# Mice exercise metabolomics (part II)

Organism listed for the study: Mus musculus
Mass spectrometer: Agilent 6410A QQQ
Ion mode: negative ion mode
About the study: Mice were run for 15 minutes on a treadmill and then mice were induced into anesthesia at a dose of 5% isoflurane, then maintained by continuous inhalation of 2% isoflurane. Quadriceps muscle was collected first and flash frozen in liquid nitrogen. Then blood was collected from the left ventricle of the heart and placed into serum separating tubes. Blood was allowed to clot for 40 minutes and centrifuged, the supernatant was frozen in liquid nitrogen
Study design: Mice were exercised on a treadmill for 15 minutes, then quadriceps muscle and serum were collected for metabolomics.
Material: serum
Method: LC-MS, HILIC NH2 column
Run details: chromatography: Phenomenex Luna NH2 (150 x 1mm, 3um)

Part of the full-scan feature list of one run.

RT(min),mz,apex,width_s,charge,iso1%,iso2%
17.51,210.939,9.4e3,14,-,-,-
17.51,154.955,6.0e3,14,-,-,-
17.57,210.937,7.6e3,8,-,-,-
17.59,194.910,1.1e4,9,-,-,-
17.59,134.901,4.8e3,16,-,-,-
17.59,272.887,4.5e3,16,-,-,-
17.61,134.897,5.0e3,9,1,13,36
17.64,362.055,1.7e5,9,1,13,3
17.64,725.111,7.1e3,7,1,32,-
17.64,384.037,6.3e3,10,1,16,-
17.64,420.013,5.8e3,9,-,-,-
17.64,440.032,4.2e3,7,-,-,-
17.81,175.050,1.0e4,30,-,-,-
17.81,233.931,3.6e3,9,-,-,-
17.84,175.046,1.0e4,33,-,-,-
17.86,207.072,6.4e3,33,-,-,-
17.87,232.928,2.6e4,86,-,-,-
17.87,172.962,1.4e4,94,-,-,-
17.89,233.928,4.5e3,69,-,-,-
17.92,197.811,3.4e3,42,-,-,-
17.92,310.904,3.2e3,28,-,-,-
17.96,195.814,2.8e3,34,-,-,-
17.97,336.901,4.2e3,28,-,-,-
17.99,209.937,2.6e3,43,-,-,-
18.04,288.913,8.7e3,41,-,-,-
18.07,286.915,1.7e4,100,-,-,-
18.07,287.914,3.3e3,22,-,-,-
18.09,292.895,3.5e3,34,-,-,-
18.16,210.935,9.4e3,34,-,-,-
18.19,233.928,4.6e3,19,-,-,-
18.22,784.153,2.7e3,12,1,33,-
18.27,208.939,2.0e4,16,-,-,-
18.27,234.926,3.9e3,48,-,-,-
18.27,312.911,3.2e3,103,-,-,-
18.37,275.021,1.4e5,8,1,7,2
18.37,297.003,1.0e4,9,-,-,-
18.37,551.044,6.5e3,6,1,14,7
18.37,316.975,3.4e3,6,-,-,-
18.44,210.936,7.9e3,12,-,-,-
18.44,255.826,2.9e3,18,-,-,-
18.46,154.950,6.1e3,27,-,-,-
18.46,234.926,3.0e3,8,-,-,-
18.49,255.237,4.5e3,102,1,25,-
18.56,295.998,4.2e3,12,-,-,-
18.57,173.012,4.5e4,12,1,7,-
18.57,372.974,1.3e4,19,1,20,12
18.57,85.033,3.2e3,12,-,-,-
18.59,191.023,4.2e5,12,1,7,-
18.59,294.999,3.0e4,13,-,-,-
18.59,117.024,1.2e4,8,1,5,-
18.59,111.013,1.1e4,12,1,7,-
18.59,155.003,8.6e3,8,1,11,-
18.59,294.000,7.0e3,8,-,-,-
18.59,147.035,6.6e3,10,-,-,-
18.59,309.510,6.2e3,12,2,27,-
18.59,425.095,2.8e3,9,-,-,-
18.61,742.072,2.3e5,9,1,25,6
18.61,620.023,5.9e4,9,1,19,5
18.61,764.053,1.7e4,9,1,27,8
18.61,391.037,1.2e4,6,1,12,-
18.61,129.024,1.2e4,12,1,8,-
18.61,390.040,3.3e3,5,-,-,-
18.61,371.979,3.3e3,21,-,-,-
18.64,248.980,2.7e3,9,-,-,-
18.69,197.043,1.1e5,8,-,-,-
18.69,301.017,1.8e4,7,1,9,7
18.69,116.029,1.4e4,8,-,-,-
18.69,207.073,6.3e3,71,-,-,-
18.69,300.020,5.1e3,8,-,-,-
18.69,417.100,4.7e3,8,1,16,-
18.69,196.038,3.1e3,8,-,-,-
18.69,431.116,2.8e3,7,-,-,-
18.71,377.997,4.9e3,7,-,-,-
18.72,378.994,1.7e4,7,1,17,11
18.72,175.046,1.1e4,67,-,-,-
18.74,206.971,6.3e3,8,-,-,-
18.74,226.948,5.7e3,9,-,-,-
18.76,184.989,5.2e4,8,1,3,-
18.76,226.944,6.4e3,7,-,-,-
18.76,370.980,5.4e3,5,-,-,-
18.77,288.958,3.1e3,7,-,-,-
18.81,197.812,3.1e3,15,-,-,-
18.82,175.048,1.0e4,35,-,-,-
18.91,184.988,4.8e4,8,-,-,-
18.91,340.944,6.1e3,8,-,-,-
18.91,262.965,5.8e3,8,-,-,-
18.99,197.811,2.7e3,30,-,-,-
19.01,233.927,3.6e3,26,-,-,-
19.06,154.952,7.5e3,28,-,-,-
19.07,288.911,7.1e3,10,-,-,-
19.07,487.286,3.0e3,350,-,-,-
19.07,364.892,2.8e3,24,-,-,-
19.09,210.934,8.5e3,29,1,13,7
19.09,234.924,3.2e3,24,-,-,-
19.12,312.910,3.6e3,17,1,34,-
19.24,166.978,4.0e4,7,1,17,2
19.24,244.955,1.9e4,7,1,27,-
19.24,334.959,9.5e3,5,-,-,-
19.24,156.940,6.8e3,7,-,-,-
19.26,322.933,1.9e4,10,1,31,12
19.26,244.956,1.8e4,10,1,28,-
19.26,78.962,1.6e4,7,-,-,-
19.26,226.945,1.1e4,7,-,-,-
19.26,148.967,9.4e3,7,1,20,-
19.26,400.909,5.9e3,8,1,36,21
19.26,234.920,5.1e3,7,-,-,-
19.26,335.963,4.9e3,5,-,-,-
19.26,227.947,3.1e3,7,-,-,-
19.41,194.910,2.7e3,47,-,-,-
19.44,504.002,6.4e3,7,1,15,-
19.44,853.052,3.8e3,7,1,30,-
19.46,426.025,2.0e5,8,1,12,3
19.46,448.006,9.4e3,8,1,15,-
19.46,483.982,3.3e3,7,-,-,-
19.61,209.938,2.7e3,46,-,-,-
19.61,287.915,2.7e3,29,-,-,-
19.62,172.961,1.6e4,102,-,-,-
19.67,247.045,4.9e3,72,-,-,-
19.74,233.928,4.0e3,42,-,-,-
19.77,207.073,6.1e3,34,-,-,-
19.77,258.925,5.9e3,83,-,-,-
19.77,234.925,3.4e3,54,-,-,-
19.79,336.902,5.8e3,52,-,-,-
19.79,312.911,3.9e3,31,-,-,-
19.81,208.938,2.0e4,55,-,-,-
19.81,210.936,8.8e3,42,1,13,-
19.81,154.952,7.8e3,16,-,-,-
19.81,292.895,3.2e3,38,-,-,-
19.82,232.928,2.4e4,54,-,-,-
19.86,286.915,1.5e4,42,-,-,-
19.86,288.913,7.2e3,39,-,-,-
19.86,364.892,3.1e3,43,-,-,-
19.86,136.939,3.1e3,73,-,-,-
19.89,175.047,1.1e4,19,-,-,-
19.89,154.950,8.3e3,59,1,14,-
19.96,339.994,3.2e3,10,-,-,-
19.97,338.993,4.4e4,8,1,7,-
19.97,345.013,7.9e3,9,-,-,-
19.97,360.974,4.3e3,8,-,-,-
20.04,233.926,3.3e3,6,-,-,-
20.07,175.048,1.1e4,4,1,14,-
20.14,172.961,1.6e4,9,-,-,-
20.19,191.024,5.2e3,31,-,-,-
20.21,194.912,2.8e3,27,-,-,-
20.22,464.003,6.1e3,9,1,15,-
20.22,519.997,4.5e3,9,-,-,-
20.24,442.020,1.2e5,10,1,13,3
20.26,808.119,3.2e5,7,1,26,11
20.26,403.559,9.7e4,9,2,29,-
20.26,433.542,6.8e3,7,2,32,-
20.26,832.078,6.6e3,9,1,35,16
20.26,850.076,5.3e3,7,1,36,42
20.26,414.550,4.0e3,9,2,39,-
20.26,472.531,3.8e3,7,2,38,-
20.26,134.052,3.7e3,10,-,-,-
20.27,830.100,2.0e4,9,1,29,-
20.27,665.042,4.9e3,7,1,22,-
20.29,776.073,5.0e3,9,1,31,15
20.34,760.077,2.8e3,8,1,28,-
20.41,258.926,5.7e3,15,-,-,-
20.41,255.237,3.9e3,39,-,-,-
20.44,288.917,6.1e3,7,-,-,-
20.47,312.911,4.4e3,32,-,-,-
20.49,364.892,3.1e3,31,1,23,-
20.56,208.939,1.8e4,20,-,-,-
20.56,286.917,1.4e4,19,1,16,-
20.56,766.109,3.4e3,15,1,25,12
20.57,154.952,8.8e3,34,-,-,-
20.57,247.047,4.8e3,26,-,-,-
20.59,805.988,5.2e3,382,-,-,-
20.59,292.896,3.3e3,38,-,-,-
20.61,981.019,1.2e4,384,-,-,-
20.61,233.928,4.1e3,32,-,-,-
20.62,336.902,5.8e3,42,1,29,-
20.62,234.925,3.6e3,13,-,-,-
20.64,208.937,1.9e4,13,1,13,-
20.64,288.913,6.8e3,21,-,-,-
20.64,247.043,4.0e3,7,-,-,-
20.64,956.975,3.9e3,382,-,-,-
20.66,286.914,1.3e4,13,-,-,-
20.66,330.921,2.7e3,35,-,-,-
20.69,175.047,1.1e4,39,-,-,-
20.71,154.952,9.3e3,8,-,-,-
20.72,996.012,5.7e3,382,-,-,-
20.74,232.929,2.3e4,32,-,-,-
20.74,207.074,6.1e3,8,-,-,-
20.74,442.022,2.9e3,6,-,-,-
20.76,258.926,6.8e3,19,-,-,-
20.77,136.939,3.0e3,21,-,-,-
20.79,172.963,1.8e4,8,-,-,-
20.79,955.973,1.8e4,384,-,-,-
20.79,208.940,1.8e4,8,-,-,-
20.79,957.970,6.7e3,384,-,-,-
20.79,255.239,3.7e3,6,-,-,-
20.79,191.025,3.2e3,8,-,-,-
20.81,980.017,5.2e4,384,-,-,-
20.81,966.001,8.2e3,382,-,-,-
20.97,175.047,1.1e4,8,-,-,-
20.99,286.915,1.4e4,8,-,-,-
20.99,292.894,2.9e3,7,-,-,-
